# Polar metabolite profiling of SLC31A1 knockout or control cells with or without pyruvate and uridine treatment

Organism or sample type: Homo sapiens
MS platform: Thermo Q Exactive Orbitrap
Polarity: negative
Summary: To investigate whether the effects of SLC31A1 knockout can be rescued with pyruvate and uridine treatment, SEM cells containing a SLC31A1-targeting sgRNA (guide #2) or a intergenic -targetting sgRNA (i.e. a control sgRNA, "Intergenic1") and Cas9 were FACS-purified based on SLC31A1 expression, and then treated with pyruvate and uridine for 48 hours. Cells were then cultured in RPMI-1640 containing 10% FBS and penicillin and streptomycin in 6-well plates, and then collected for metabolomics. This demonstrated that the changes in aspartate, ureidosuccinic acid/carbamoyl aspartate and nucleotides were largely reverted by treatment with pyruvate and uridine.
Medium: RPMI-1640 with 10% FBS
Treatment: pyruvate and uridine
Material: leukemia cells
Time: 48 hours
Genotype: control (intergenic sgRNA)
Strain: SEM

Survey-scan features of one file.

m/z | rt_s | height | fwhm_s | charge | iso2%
534.968 | 638 | 1.9e5 | 12 | - | -
467.085 | 638 | 1.9e5 | 25 | 1 | -
457.996 | 638 | 1.4e5 | 14 | - | -
182.997 | 638 | 1.4e5 | 8 | - | -
145.051 | 638 | 1.1e5 | 47 | - | -
336.058 | 638 | 1.0e5 | 11 | - | -
353.053 | 638 | 9.2e4 | 9 | - | -
422.964 | 640 | 2.6e5 | 27 | - | -
423.070 | 640 | 2.5e5 | 20 | - | -
647.006 | 640 | 1.4e5 | 11 | 1 | -
423.101 | 640 | 1.0e5 | 15 | - | -
422.947 | 640 | 9.7e4 | 6 | - | -
217.035 | 640 | 1.3e6 | 15 | - | -
89.024 | 640 | 1.2e6 | 82 | - | -
127.004 | 640 | 9.2e5 | 21 | - | -
228.997 | 640 | 4.9e5 | 38 | - | -
135.038 | 640 | 3.2e5 | 32 | - | -
332.063 | 640 | 3.0e5 | 14 | - | -
207.005 | 640 | 2.9e5 | 15 | - | -
74.001 | 640 | 1.6e5 | 9 | - | -
135.046 | 640 | 1.6e5 | 15 | - | -
452.993 | 640 | 1.5e5 | 17 | - | -
171.139 | 640 | 1.1e5 | 73 | - | -
423.254 | 640 | 1.1e5 | 19 | - | -
439.025 | 640 | 9.7e4 | 8 | - | -
228.984 | 640 | 8.1e4 | 9 | - | -
422.795 | 640 | 8.0e4 | 6 | - | -
115.040 | 640 | 7.5e4 | 9 | - | -
291.009 | 640 | 7.5e4 | 6 | - | -
261.966 | 640 | 6.9e4 | 8 | - | -
456.993 | 641 | 7.9e5 | 20 | - | -
135.073 | 641 | 5.6e5 | 5 | - | -
365.085 | 641 | 3.8e5 | 22 | - | -
135.014 | 641 | 2.3e5 | 9 | - | -
130.014 | 641 | 1.2e5 | 27 | - | -
306.052 | 641 | 1.2e5 | 25 | - | -
154.995 | 641 | 1.1e5 | 12 | - | -
120.999 | 641 | 8.2e4 | 11 | - | -
337.089 | 641 | 7.2e4 | 5 | - | -
311.062 | 643 | 9.0e5 | 17 | - | -
105.757 | 643 | 1.2e5 | 18 | - | -
218.039 | 643 | 1.1e5 | 17 | - | -
135.015 | 643 | 1.0e5 | 26 | - | -
207.029 | 643 | 9.6e4 | 8 | - | -
571.090 | 643 | 8.6e4 | 30 | - | -
573.107 | 643 | 8.2e4 | 14 | - | -
118.999 | 643 | 7.8e4 | 8 | - | -
308.051 | 643 | 7.7e4 | 6 | - | -
174.041 | 643 | 7.5e4 | 11 | - | -
363.068 | 644 | 9.7e5 | 23 | - | -
351.038 | 644 | 7.8e5 | 32 | 1 | -
378.037 | 644 | 9.7e5 | 23 | - | -
350.042 | 644 | 2.3e5 | 26 | - | -
391.033 | 644 | 2.2e5 | 8 | - | -
135.039 | 644 | 1.9e5 | 27 | - | -
291.036 | 644 | 1.7e5 | 65 | - | -
317.052 | 644 | 1.5e5 | 16 | - | -
527.069 | 644 | 1.3e5 | 15 | - | -
189.021 | 644 | 1.2e5 | 21 | - | -
170.010 | 644 | 1.1e5 | 9 | - | -
229.036 | 644 | 1.1e5 | 15 | - | -
208.046 | 644 | 9.4e4 | 8 | - | -
198.060 | 644 | 8.7e4 | 27 | - | -
625.110 | 644 | 8.4e4 | 21 | - | -
154.048 | 644 | 8.2e4 | 9 | - | -
133.017 | 644 | 8.0e4 | 12 | - | -
288.976 | 644 | 7.6e4 | 6 | - | -
445.063 | 646 | 1.2e5 | 10 | - | -
88.988 | 646 | 1.2e6 | 12 | - | -
99.009 | 646 | 8.3e5 | 9 | - | -
282.020 | 646 | 3.9e5 | 14 | 2 | -
112.988 | 646 | 3.8e5 | 12 | - | -
263.475 | 646 | 1.8e5 | 11 | - | -
153.990 | 646 | 1.7e5 | 35 | - | -
104.035 | 646 | 1.6e5 | 14 | - | -
142.014 | 646 | 1.0e5 | 6 | - | -
172.025 | 646 | 7.9e4 | 35 | - | -
366.087 | 646 | 7.7e4 | 11 | - | -
364.072 | 647 | 1.6e5 | 17 | - | -
135.035 | 647 | 9.0e5 | 20 | - | -
505.989 | 647 | 8.2e5 | 14 | - | -
134.988 | 647 | 5.5e5 | 11 | - | -
567.054 | 647 | 2.8e5 | 12 | - | -
527.958 | 647 | 2.4e5 | 16 | 1 | 17
135.020 | 647 | 1.9e5 | 11 | - | -
176.020 | 647 | 1.7e5 | 12 | - | -
362.084 | 647 | 1.5e5 | 29 | - | -
312.065 | 647 | 1.2e5 | 14 | - | -
439.092 | 647 | 1.1e5 | 11 | - | -
735.983 | 647 | 8.4e4 | 6 | - | -
257.981 | 649 | 5.1e5 | 3 | 1 | 14
78.959 | 649 | 4.3e5 | 21 | - | -
379.068 | 649 | 2.0e5 | 19 | - | -
146.046 | 649 | 1.7e5 | 15 | - | -
602.989 | 649 | 1.5e5 | 5 | - | -
969.057 | 649 | 1.3e5 | 6 | - | -
462.060 | 649 | 1.2e5 | 15 | - | -
197.912 | 649 | 1.1e5 | 32 | - | -
308.981 | 649 | 1.0e5 | 5 | - | -
424.055 | 649 | 9.9e4 | 9 | - | -
229.987 | 649 | 9.1e4 | 5 | - | -
228.984 | 649 | 7.5e4 | 6 | - | -
276.987 | 649 | 7.0e4 | 5 | - | -
317.015 | 650 | 1.8e5 | 14 | 1 | -
506.992 | 650 | 1.0e5 | 17 | - | -
87.009 | 650 | 6.8e5 | 6 | - | -
323.029 | 650 | 4.8e5 | 14 | 1 | -
807.002 | 650 | 2.4e5 | 11 | - | -
249.025 | 650 | 1.8e5 | 8 | - | -
134.047 | 650 | 1.5e5 | 21 | - | -
611.020 | 650 | 1.4e5 | 8 | 1 | -
424.964 | 650 | 1.3e5 | 13 | - | -
359.990 | 650 | 1.3e5 | 12 | - | -
264.474 | 650 | 1.2e5 | 3 | - | -
123.056 | 650 | 8.9e4 | 46 | - | -
158.925 | 650 | 8.3e4 | 15 | - | -
353.009 | 650 | 8.1e4 | 11 | - | -
372.003 | 650 | 7.1e4 | 15 | - | -
379.070 | 652 | 8.8e4 | 15 | - | -
309.047 | 652 | 8.5e5 | 16 | 1 | -
135.025 | 652 | 6.3e5 | 8 | - | -
461.058 | 652 | 5.1e5 | 14 | - | -
291.084 | 652 | 2.8e5 | 27 | - | -
254.991 | 652 | 2.6e5 | 12 | - | -
633.001 | 652 | 1.9e5 | 16 | - | -
578.960 | 652 | 1.4e5 | 21 | 1 | 14
234.062 | 652 | 9.2e4 | 9 | - | -
170.010 | 652 | 8.8e4 | 12 | - | -
543.095 | 652 | 8.5e4 | 17 | - | -
115.040 | 652 | 8.1e4 | 17 | - | -
164.035 | 652 | 7.7e4 | 11 | - | -
442.976 | 652 | 7.6e4 | 14 | - | -
509.060 | 652 | 7.4e4 | 24 | - | -
336.077 | 653 | 7.5e4 | 11 | - | -
362.042 | 654 | 5.3e5 | 22 | - | -
135.025 | 654 | 5.0e5 | 9 | - | -
134.988 | 654 | 3.4e5 | 11 | - | -
329.052 | 654 | 1.3e5 | 12 | - | -
483.043 | 655 | 2.2e5 | 12 | - | -
88.988 | 655 | 1.3e6 | 6 | - | -
362.051 | 655 | 7.0e5 | 12 | - | -
197.977 | 655 | 3.0e5 | 24 | - | -
289.115 | 655 | 1.9e5 | 10 | - | -
229.959 | 655 | 1.3e5 | 5 | - | -
84.009 | 655 | 1.1e5 | 44 | - | -
519.100 | 655 | 8.4e4 | 46 | - | -
482.047 | 655 | 8.1e4 | 14 | - | -
449.035 | 655 | 7.9e4 | 10 | - | -
415.051 | 655 | 6.9e4 | 12 | - | -
335.074 | 657 | 5.7e5 | 13 | - | -
118.998 | 657 | 4.9e5 | 5 | - | -
335.990 | 657 | 1.3e5 | 12 | - | -
221.030 | 657 | 1.2e5 | 17 | - | -
132.030 | 657 | 9.8e4 | 12 | - | -
179.020 | 657 | 8.3e4 | 11 | - | -
319.067 | 657 | 7.6e4 | 37 | - | -
129.039 | 657 | 7.4e4 | 18 | - | -
307.031 | 657 | 7.1e4 | 6 | - | -
570.074 | 658 | 1.1e5 | 12 | - | -
99.009 | 658 | 6.9e5 | 8 | - | -
275.041 | 658 | 6.1e5 | 16 | 1 | -
112.988 | 658 | 3.8e5 | 9 | - | -
263.041 | 658 | 2.9e5 | 24 | - | -
281.052 | 658 | 2.9e5 | 41 | 1 | -
299.041 | 658 | 2.8e5 | 11 | 1 | -
379.088 | 658 | 2.6e5 | 98 | - | -
505.084 | 658 | 1.9e5 | 17 | - | -
477.069 | 658 | 1.7e5 | 37 | 1 | -
137.024 | 658 | 1.3e5 | 70 | - | -
169.014 | 658 | 1.1e5 | 18 | - | -
145.051 | 658 | 9.4e4 | 31 | - | -
185.112 | 658 | 8.8e4 | 29 | - | -
172.958 | 658 | 8.6e4 | 31 | - | -
230.025 | 658 | 8.4e4 | 3 | - | -
539.125 | 658 | 8.4e4 | 34 | - | -
241.012 | 659 | 3.3e5 | 11 | - | -
452.077 | 659 | 1.2e5 | 14 | - | -
355.052 | 659 | 8.9e4 | 21 | - | -
106.996 | 660 | 1.3e6 | 61 | - | -
357.047 | 660 | 1.6e5 | 14 | 1 | -
135.045 | 660 | 8.0e4 | 15 | - | -
259.023 | 660 | 7.1e4 | 11 | - | -
451.073 | 661 | 6.4e5 | 18 | - | -
201.004 | 661 | 1.2e5 | 17 | - | -
435.115 | 661 | 9.4e4 | 20 | - | -
363.056 | 661 | 7.4e4 | 23 | - | -
557.082 | 662 | 1.5e5 | 14 | - | -
135.025 | 663 | 4.2e5 | 17 | - | -
479.105 | 663 | 1.5e5 | 34 | - | -
417.068 | 663 | 1.3e5 | 26 | - | -
166.054 | 663 | 8.1e4 | 21 | - | -
112.004 | 663 | 7.1e4 | 20 | - | -
433.062 | 664 | 1.9e5 | 14 | 1 | -
337.010 | 664 | 1.3e5 | 10 | - | -
177.040 | 664 | 9.6e4 | 15 | - | -
140.035 | 664 | 9.3e4 | 21 | - | -
127.004 | 666 | 7.3e5 | 9 | - | -
87.009 | 666 | 5.7e5 | 8 | - | -
303.084 | 666 | 3.5e5 | 11 | - | -
134.989 | 666 | 2.1e5 | 9 | - | -
367.052 | 666 | 1.7e5 | 28 | 1 | -
206.031 | 666 | 1.5e5 | 15 | - | -
118.994 | 666 | 1.2e5 | 8 | - | -
285.073 | 666 | 1.1e5 | 10 | - | -
198.061 | 666 | 1.0e5 | 24 | - | -
134.025 | 666 | 7.3e4 | 12 | - | -
263.022 | 667 | 2.7e5 | 12 | - | -
106.996 | 667 | 1.4e6 | 8 | - | -
334.011 | 667 | 1.3e6 | 12 | - | -
99.009 | 667 | 7.7e5 | 11 | - | -
246.990 | 667 | 4.5e5 | 9 | - | -
343.031 | 667 | 3.9e5 | 17 | 1 | -
72.993 | 667 | 3.4e5 | 20 | - | -
257.981 | 667 | 2.9e5 | 3 | - | -
184.986 | 667 | 2.2e5 | 14 | - | -
365.018 | 667 | 1.5e5 | 9 | 1 | -
245.994 | 667 | 1.2e5 | 6 | - | -
368.978 | 667 | 1.0e5 | 10 | - | -
303.017 | 667 | 9.8e4 | 10 | - | -
112.999 | 667 | 9.8e4 | 20 | - | -
290.021 | 667 | 8.9e4 | 11 | - | -
149.009 | 669 | 7.7e5 | 14 | - | -
291.017 | 669 | 4.2e5 | 11 | 1 | -
295.031 | 669 | 1.4e5 | 8 | - | -
262.025 | 669 | 9.4e4 | 9 | - | -
159.030 | 669 | 7.2e4 | 12 | - | -
76.970 | 670 | 4.0e5 | 31 | - | -
112.988 | 670 | 3.7e5 | 9 | - | -
265.057 | 670 | 2.7e5 | 12 | 1 | -
426.070 | 670 | 2.4e5 | 25 | 1 | -
610.036 | 670 | 2.1e5 | 12 | 1 | -
153.991 | 670 | 1.6e5 | 9 | - | -
144.030 | 670 | 8.8e4 | 14 | - | -
404.028 | 670 | 8.5e4 | 23 | - | -
632.017 | 670 | 7.8e4 | 11 | - | -
439.074 | 672 | 7.3e4 | 31 | 1 | -
257.981 | 672 | 6.3e5 | 3 | - | -
235.046 | 672 | 2.0e5 | 16 | - | -
134.988 | 672 | 1.5e5 | 8 | - | -
259.985 | 672 | 1.2e5 | 5 | - | -
197.914 | 672 | 1.2e5 | 14 | - | -
239.004 | 672 | 1.0e5 | 14 | - | -
525.053 | 672 | 9.3e4 | 8 | - | -
257.030 | 672 | 8.8e4 | 26 | - | -
87.009 | 673 | 5.7e5 | 6 | - | -
108.004 | 673 | 3.3e5 | 43 | - | -
365.036 | 673 | 2.4e5 | 12 | - | -
322.045 | 673 | 1.2e5 | 12 | - | -
135.072 | 673 | 1.2e5 | 9 | - | -
241.036 | 673 | 9.4e4 | 20 | - | -
199.170 | 673 | 9.3e4 | 46 | - | -
170.010 | 673 | 8.1e4 | 9 | - | -
99.009 | 675 | 6.9e5 | 14 | - | -
168.981 | 675 | 1.3e5 | 9 | - | -
495.043 | 675 | 1.1e5 | 8 | - | -
541.085 | 675 | 8.2e4 | 28 | - | -
143.071 | 675 | 6.9e4 | 20 | - | -
285.025 | 676 | 6.0e5 | 14 | 1 | -
291.053 | 676 | 1.6e5 | 17 | - | -
482.047 | 676 | 8.2e4 | 8 | - | -
483.044 | 676 | 4.3e5 | 8 | 1 | -
154.996 | 676 | 1.7e5 | 17 | - | -
395.027 | 676 | 1.2e5 | 15 | - | -
185.987 | 676 | 1.1e5 | 44 | - | -
744.086 | 676 | 9.1e4 | 14 | - | -
461.094 | 676 | 9.0e4 | 43 | - | -
441.069 | 676 | 8.6e4 | 6 | - | -
199.008 | 676 | 7.1e4 | 9 | - | -
439.034 | 678 | 1.4e5 | 12 | - | -
100.988 | 678 | 3.2e5 | 5 | - | -
280.039 | 678 | 1.4e5 | 12 | - | -
371.539 | 678 | 1.4e5 | 10 | - | -
237.025 | 678 | 8.8e4 | 13 | - | -
425.073 | 678 | 7.1e4 | 6 | - | -
424.043 | 679 | 5.5e5 | 9 | - | -
337.022 | 680 | 4.9e5 | 8 | 1 | -
193.035 | 680 | 4.0e5 | 14 | - | -
485.059 | 680 | 3.8e5 | 9 | 1 | -
153.990 | 680 | 1.8e5 | 26 | - | -
127.999 | 680 | 1.6e5 | 73 | - | -
417.052 | 680 | 1.4e5 | 13 | - | -
336.026 | 680 | 1.3e5 | 6 | - | -
497.059 | 680 | 8.8e4 | 12 | - | -
140.035 | 680 | 8.7e4 | 9 | - | -
484.063 | 680 | 7.7e4 | 10 | - | -
158.009 | 680 | 7.5e4 | 15 | - | -
395.969 | 681 | 9.2e5 | 3 | - | -
257.982 | 681 | 6.1e5 | 3 | - | -
396.961 | 681 | 4.8e5 | 3 | 1 | -
259.986 | 681 | 1.0e5 | 3 | - | -
279.036 | 681 | 1.5e6 | 12 | - | -
380.052 | 681 | 2.7e5 | 13 | - | -
265.020 | 681 | 2.3e5 | 3 | - | -
245.030 | 681 | 2.3e5 | 23 | - | -
393.048 | 681 | 1.2e5 | 6 | - | -
273.061 | 681 | 7.0e4 | 14 | - | -
87.009 | 683 | 9.0e5 | 9 | - | -
426.058 | 683 | 6.4e5 | 12 | - | -
362.085 | 683 | 4.1e5 | 14 | - | -
301.020 | 683 | 3.3e5 | 11 | 1 | -
112.988 | 683 | 2.7e5 | 12 | - | -
155.035 | 683 | 1.5e5 | 23 | - | -
467.086 | 683 | 1.2e5 | 18 | - | -
353.054 | 683 | 8.9e4 | 11 | - | -
164.984 | 683 | 8.6e4 | 17 | - | -
643.120 | 683 | 8.3e4 | 16 | 1 | -
397.042 | 683 | 7.0e4 | 32 | - | -
306.015 | 684 | 1.2e6 | 10 | - | -
381.049 | 684 | 9.9e5 | 14 | 1 | -
304.996 | 684 | 8.2e5 | 10 | - | -
304.000 | 684 | 2.4e5 | 9 | - | -
233.011 | 684 | 2.3e5 | 11 | - | -
365.017 | 684 | 2.1e5 | 6 | 1 | -
261.006 | 684 | 1.6e5 | 10 | - | -
443.014 | 684 | 1.4e5 | 12 | 1 | -
441.050 | 684 | 3.5e5 | 15 | - | -
340.982 | 684 | 3.1e5 | 9 | 1 | -
322.971 | 684 | 2.9e5 | 11 | 1 | -
235.027 | 684 | 2.4e5 | 12 | - | -
222.936 | 684 | 1.8e5 | 9 | - | -
254.991 | 684 | 1.7e5 | 16 | - | -
345.059 | 684 | 1.3e5 | 23 | - | -
198.061 | 684 | 1.3e5 | 25 | - | -
146.025 | 684 | 1.2e5 | 119 | - | -
410.991 | 684 | 1.1e5 | 11 | - | -
391.053 | 684 | 1.1e5 | 40 | - | -
179.020 | 684 | 9.9e4 | 28 | - | -
338.967 | 684 | 9.7e4 | 17 | - | -
262.025 | 684 | 9.4e4 | 10 | - | -
375.057 | 684 | 8.7e4 | 28 | - | -
410.103 | 685 | 1.9e5 | 25 | 1 | -
128.968 | 686 | 5.2e5 | 12 | - | -
263.022 | 686 | 3.6e5 | 10 | - | -
132.995 | 686 | 3.3e5 | 14 | - | -
89.010 | 686 | 3.2e5 | 8 | - | -
290.948 | 686 | 2.9e5 | 12 | 1 | 14
321.008 | 686 | 2.6e5 | 18 | - | -
204.980 | 686 | 2.2e5 | 12 | - | -
202.941 | 686 | 1.8e5 | 11 | - | -
186.965 | 686 | 1.6e5 | 18 | - | -
418.959 | 686 | 1.5e5 | 9 | 1 | -
381.079 | 686 | 1.3e5 | 18 | - | -
149.954 | 686 | 1.1e5 | 8 | - | -
399.058 | 686 | 1.1e5 | 26 | - | -
320.995 | 686 | 9.0e4 | 10 | - | -
112.999 | 686 | 7.4e4 | 14 | - | -
439.022 | 686 | 7.3e4 | 12 | - | -
165.067 | 686 | 7.1e4 | 6 | - | -
651.078 | 686 | 7.0e4 | 8 | - | -
99.020 | 686 | 6.9e4 | 25 | - | -
298.917 | 687 | 1.2e6 | 11 | 1 | 7
90.992 | 687 | 6.2e5 | 14 | - | -
88.966 | 687 | 2.8e5 | 11 | - | -
215.056 | 687 | 2.5e5 | 15 | - | -
277.018 | 687 | 1.2e5 | 20 | - | -
201.040 | 687 | 1.1e5 | 32 | - | -
148.033 | 687 | 1.1e5 | 29 | - | -
154.947 | 687 | 1.1e5 | 11 | - | -
226.932 | 687 | 8.9e4 | 8 | - | -
131.999 | 687 | 8.1e4 | 9 | - | -
144.946 | 687 | 7.6e4 | 11 | - | -
88.982 | 687 | 7.3e4 | 12 | - | -
153.019 | 687 | 7.0e4 | 6 | - | -
364.053 | 689 | 3.1e5 | 12 | 1 | -
88.965 | 689 | 2.2e5 | 12 | - | -
245.011 | 689 | 2.1e5 | 9 | - | -
153.990 | 689 | 1.9e5 | 14 | - | -
200.953 | 689 | 1.8e5 | 11 | - | -
336.057 | 689 | 1.8e5 | 38 | - | -
221.939 | 689 | 1.8e5 | 15 | - | -
305.063 | 689 | 1.7e5 | 12 | - | -
161.046 | 689 | 9.9e4 | 23 | - | -
306.000 | 689 | 8.7e4 | 11 | - | -
145.051 | 689 | 7.8e4 | 8 | - | -
409.043 | 690 | 5.4e5 | 25 | - | -
408.046 | 690 | 1.4e5 | 20 | - | -
273.006 | 690 | 9.3e4 | 8 | - | -
110.970 | 690 | 2.7e5 | 21 | - | -
200.965 | 690 | 2.0e5 | 20 | - | -
88.993 | 690 | 1.5e5 | 9 | - | -
281.015 | 690 | 8.4e4 | 23 | - | -
78.959 | 692 | 1.2e5 | 11 | - | -
406.044 | 692 | 8.2e4 | 15 | - | -
588.076 | 693 | 1.2e5 | 12 | - | -
203.020 | 693 | 9.7e5 | 14 | 1 | -
204.999 | 693 | 8.6e5 | 15 | - | -
197.977 | 693 | 2.9e5 | 35 | - | -
231.015 | 693 | 2.5e5 | 19 | - | -
166.975 | 693 | 1.1e5 | 15 | - | -
231.051 | 693 | 1.1e5 | 18 | - | -
143.035 | 693 | 1.0e5 | 18 | - | -
222.944 | 693 | 9.5e4 | 11 | - | -
538.085 | 693 | 9.3e4 | 11 | - | -
140.035 | 693 | 7.9e4 | 8 | - | -
154.005 | 693 | 7.8e4 | 11 | - | -
410.047 | 693 | 7.6e4 | 22 | - | -
123.995 | 693 | 7.6e4 | 6 | - | -
278.015 | 693 | 7.0e4 | 21 | - | -
335.062 | 695 | 3.9e5 | 40 | - | -
210.972 | 695 | 3.0e5 | 29 | - | -
